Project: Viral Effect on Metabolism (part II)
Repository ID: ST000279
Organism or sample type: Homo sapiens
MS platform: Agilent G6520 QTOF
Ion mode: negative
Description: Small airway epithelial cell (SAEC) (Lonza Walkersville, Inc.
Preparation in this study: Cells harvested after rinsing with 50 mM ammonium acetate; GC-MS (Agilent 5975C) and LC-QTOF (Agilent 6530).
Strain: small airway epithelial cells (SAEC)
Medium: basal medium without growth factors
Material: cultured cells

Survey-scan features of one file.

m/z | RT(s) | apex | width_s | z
276.048 | 1994 | 1.3e3 | 59 | -
269.043 | 1997 | 1.4e3 | 13 | -
365.253 | 1997 | 1.2e3 | 10 | -
344.990 | 1998 | 1.5e3 | 29 | -
195.039 | 1998 | 1.3e3 | 12 | -
194.987 | 1998 | 1.2e3 | 7 | -
286.910 | 2000 | 1.2e3 | 7 | -
255.027 | 2001 | 2.5e3 | 110 | -
176.983 | 2002 | 1.3e3 | 38 | -
248.049 | 2003 | 1.9e3 | 12 | -
372.109 | 2003 | 1.2e3 | 52 | -
244.988 | 2003 | 1.2e3 | 27 | -
347.013 | 2003 | 1.1e3 | 28 | -
448.261 | 2004 | 1.6e3 | 91 | -
461.293 | 2006 | 1.2e3 | 43 | -
383.122 | 2009 | 1.3e3 | 18 | -
186.973 | 2009 | 1.2e3 | 9 | -
192.070 | 2010 | 1.6e3 | 45 | -
365.261 | 2010 | 1.3e3 | 17 | -
311.164 | 2010 | 1.2e3 | 9 | -
263.103 | 2010 | 1.1e3 | 7 | -
287.100 | 2011 | 1.4e3 | 49 | -
312.988 | 2012 | 1.5e3 | 37 | -
377.184 | 2014 | 1.1e3 | 8 | -
271.025 | 2017 | 1.9e3 | 19 | -
196.996 | 2018 | 1.4e3 | 15 | -
326.022 | 2019 | 1.3e3 | 85 | -
344.995 | 2021 | 1.6e3 | 16 | -
397.136 | 2021 | 1.2e3 | 85 | -
237.091 | 2024 | 1.3e3 | 85 | -
316.063 | 2025 | 1.3e3 | 40 | -
369.102 | 2025 | 1.1e3 | 36 | -
197.002 | 2027 | 1.1e3 | 5 | -
262.074 | 2029 | 2.0e3 | 107 | -
176.983 | 2032 | 1.2e3 | 26 | -
312.984 | 2033 | 1.3e3 | 10 | -
132.995 | 2033 | 1.3e3 | 11 | -
289.073 | 2033 | 1.1e3 | 18 | -
210.925 | 2033 | 1.1e3 | 13 | -
352.088 | 2034 | 1.1e3 | 55 | -
